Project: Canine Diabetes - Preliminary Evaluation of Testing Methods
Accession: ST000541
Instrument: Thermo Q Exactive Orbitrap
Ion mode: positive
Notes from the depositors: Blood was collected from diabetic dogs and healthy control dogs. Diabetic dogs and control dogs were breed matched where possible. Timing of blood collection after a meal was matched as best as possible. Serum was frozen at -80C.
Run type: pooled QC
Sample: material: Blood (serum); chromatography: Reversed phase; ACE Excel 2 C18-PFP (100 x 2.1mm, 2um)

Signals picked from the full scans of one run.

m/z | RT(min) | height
150.0139 | 5.89 | 6.4e5
134.0445 | 5.91 | 1.1e5
180.9894 | 5.91 | 2.0e5
176.0130 | 5.91 | 1.2e5
90.0551 | 5.95 | 3.7e5
183.9883 | 5.95 | 1.7e5
202.1797 | 5.97 | 1.2e5
199.9961 | 5.97 | 1.1e5
158.0025 | 6.02 | 6.3e5
211.0020 | 6.02 | 1.0e5
131.9740 | 6.03 | 1.4e5
131.0813 | 6.06 | 2.2e5
104.5232 | 6.08 | 9.9e4
157.0832 | 6.09 | 6.5e5
119.0009 | 6.11 | 1.7e5
172.9561 | 6.13 | 2.0e5
113.9636 | 6.15 | 6.1e5
82.5371 | 6.16 | 6.6e5
83.5358 | 6.16 | 1.1e5
77.9985 | 6.20 | 1.3e5
241.1287 | 6.20 | 2.2e5
173.0836 | 6.20 | 2.1e5
367.1399 | 6.21 | 1.5e5
151.0349 | 6.22 | 2.8e5
90.0551 | 6.23 | 3.4e5
89.5066 | 6.23 | 4.3e5
125.0972 | 6.23 | 3.0e5
132.0033 | 6.23 | 2.9e5
101.5275 | 6.23 | 2.1e5
155.0795 | 6.24 | 3.0e5
109.0741 | 6.24 | 2.6e5
137.0690 | 6.24 | 2.0e5
149.0594 | 6.24 | 1.8e5
84.0637 | 6.24 | 2.5e5
173.1028 | 6.24 | 1.7e5
131.0489 | 6.24 | 1.4e5
167.0833 | 6.24 | 1.2e5
170.0997 | 6.24 | 1.0e5
102.1275 | 6.25 | 6.9e5
256.0579 | 6.25 | 1.6e5
194.0876 | 6.25 | 1.2e5
162.9976 | 6.25 | 5.3e5
202.1795 | 6.25 | 1.0e5
100.0327 | 6.26 | 5.6e5
156.0418 | 6.26 | 1.4e5
255.0712 | 6.32 | 2.0e5
133.0316 | 6.32 | 1.2e5
77.9985 | 6.38 | 1.5e5
88.0757 | 6.42 | 2.2e5
90.5027 | 6.42 | 1.0e5
185.6263 | 6.45 | 2.1e5
123.0802 | 6.45 | 3.4e5
82.0221 | 6.46 | 2.6e5
123.5270 | 6.46 | 3.1e5
184.0999 | 6.46 | 1.5e5
208.0996 | 6.47 | 7.2e5
212.1308 | 6.47 | 3.5e5
230.0815 | 6.47 | 1.8e5
190.9925 | 6.47 | 1.4e5
77.9985 | 6.47 | 1.4e5
88.0757 | 6.51 | 2.1e5
140.1067 | 6.53 | 1.8e5
77.9985 | 6.54 | 1.6e5
83.5169 | 6.57 | 1.2e5
77.9985 | 6.60 | 1.7e5
99.0804 | 6.61 | 1.8e5
119.0490 | 6.62 | 3.0e5
128.0542 | 6.62 | 1.5e5
210.1119 | 6.62 | 2.0e5
134.0445 | 6.63 | 4.3e5
108.9776 | 6.63 | 1.2e5
90.9670 | 6.64 | 1.0e5
195.1219 | 6.64 | 7.3e5
240.1797 | 6.64 | 2.3e5
220.0995 | 6.65 | 3.8e5
242.0813 | 6.65 | 1.5e5
83.5169 | 6.67 | 1.4e5
102.0605 | 6.67 | 1.0e5
230.0815 | 6.69 | 3.2e5
208.0997 | 6.69 | 1.7e5
266.1049 | 6.70 | 3.1e5
186.1848 | 6.71 | 4.5e5
143.0393 | 6.71 | 4.5e5
90.5066 | 6.71 | 1.1e5
82.0221 | 6.72 | 3.0e5
88.0757 | 6.73 | 2.2e5
234.1230 | 6.73 | 1.4e5
82.0221 | 6.76 | 3.1e5
176.9714 | 6.76 | 1.9e5
247.1658 | 6.76 | 1.5e5
102.0058 | 6.77 | 1.1e5
88.0757 | 6.78 | 2.2e5
82.0221 | 6.78 | 3.0e5
186.9558 | 6.78 | 2.6e5
90.5065 | 6.79 | 1.2e5
83.5169 | 6.79 | 1.2e5
102.0057 | 6.80 | 1.2e5
90.5024 | 6.80 | 1.0e5
180.1590 | 6.81 | 1.5e5
152.1278 | 6.81 | 1.2e5
82.0221 | 6.82 | 3.6e5
102.0609 | 6.82 | 1.3e5
73.5316 | 6.82 | 1.0e5
88.0756 | 6.83 | 2.1e5
165.1121 | 6.84 | 2.0e5
187.0936 | 6.84 | 1.5e5
90.5067 | 6.86 | 1.3e5
90.0551 | 6.87 | 1.6e5
136.5264 | 6.87 | 2.6e5
122.0962 | 6.87 | 2.1e5
226.0008 | 6.87 | 1.4e5
125.5145 | 6.87 | 1.1e5
106.0361 | 6.88 | 7.5e5
216.9849 | 6.88 | 6.6e5
249.9585 | 6.88 | 6.1e5
276.0205 | 6.88 | 4.1e5
77.9985 | 6.88 | 1.8e5
221.9637 | 6.88 | 1.7e5
90.5042 | 6.88 | 1.5e5
77.0055 | 6.88 | 1.1e5
156.5377 | 6.88 | 1.1e5
73.0284 | 6.88 | 4.4e5
82.0221 | 6.88 | 4.1e5
316.9981 | 6.88 | 2.1e5
167.0364 | 6.88 | 1.8e5
85.0105 | 6.88 | 1.4e5
115.5113 | 6.88 | 5.5e5
189.0187 | 6.88 | 3.9e5
125.0186 | 6.88 | 1.7e5
170.0153 | 6.88 | 1.4e5
137.0224 | 6.88 | 1.4e5
82.5371 | 6.89 | 6.3e5
102.0067 | 6.89 | 1.2e5
88.0756 | 6.90 | 2.3e5
92.5222 | 6.91 | 6.2e5
77.9985 | 6.91 | 1.8e5
83.5168 | 6.91 | 1.6e5
90.5483 | 6.91 | 1.2e5
99.0138 | 6.92 | 3.0e5
88.0756 | 6.93 | 2.1e5
91.5237 | 6.94 | 1.8e5
183.0989 | 6.94 | 1.5e5
77.9985 | 6.94 | 1.6e5
88.0756 | 6.94 | 2.2e5
130.0650 | 6.95 | 1.1e5
77.9985 | 6.96 | 1.6e5
84.9595 | 6.96 | 2.5e5
83.5169 | 6.96 | 1.6e5
91.5237 | 6.97 | 2.0e5
82.0221 | 6.97 | 3.8e5
162.9976 | 6.99 | 4.9e5
82.0220 | 6.99 | 3.7e5
95.0438 | 6.99 | 1.3e5
178.1222 | 7.00 | 4.9e5
77.9985 | 7.00 | 1.8e5
152.9467 | 7.00 | 1.0e5
190.9926 | 7.00 | 1.2e5
82.0220 | 7.00 | 3.9e5
88.0757 | 7.00 | 2.2e5
134.0445 | 7.02 | 3.7e5
83.5168 | 7.02 | 1.6e5
148.9767 | 7.03 | 1.5e5
82.0221 | 7.05 | 3.9e5
218.9836 | 7.05 | 1.3e5
208.1327 | 7.05 | 1.7e5
261.1301 | 7.06 | 3.7e5
256.1747 | 7.06 | 2.9e5
83.5169 | 7.06 | 1.5e5
239.1482 | 7.06 | 3.9e5
284.2060 | 7.06 | 1.2e5
83.5168 | 7.09 | 1.6e5
102.0623 | 7.09 | 1.3e5
73.5316 | 7.09 | 9.9e4
90.9765 | 7.10 | 1.4e5
88.0757 | 7.11 | 2.3e5
99.0138 | 7.12 | 3.0e5
88.0756 | 7.14 | 2.2e5
77.9985 | 7.14 | 1.7e5
102.0069 | 7.14 | 1.6e5
83.5169 | 7.15 | 1.6e5
134.0361 | 7.16 | 1.2e5
90.5067 | 7.17 | 1.3e5
77.9985 | 7.17 | 1.5e5
82.0221 | 7.21 | 4.5e5
88.0757 | 7.22 | 2.2e5
77.9985 | 7.23 | 1.6e5
83.5169 | 7.24 | 1.6e5
196.5996 | 7.24 | 1.7e5
90.5068 | 7.24 | 1.4e5
83.5168 | 7.26 | 1.6e5
102.0067 | 7.26 | 1.6e5
88.0756 | 7.26 | 2.4e5
381.0150 | 7.27 | 1.3e5
319.0449 | 7.27 | 7.2e5
177.0138 | 7.27 | 1.9e5
209.0346 | 7.27 | 1.6e5
279.0526 | 7.27 | 1.5e5
168.0087 | 7.27 | 1.1e5
87.0263 | 7.27 | 9.9e4
272.0070 | 7.27 | 1.8e5
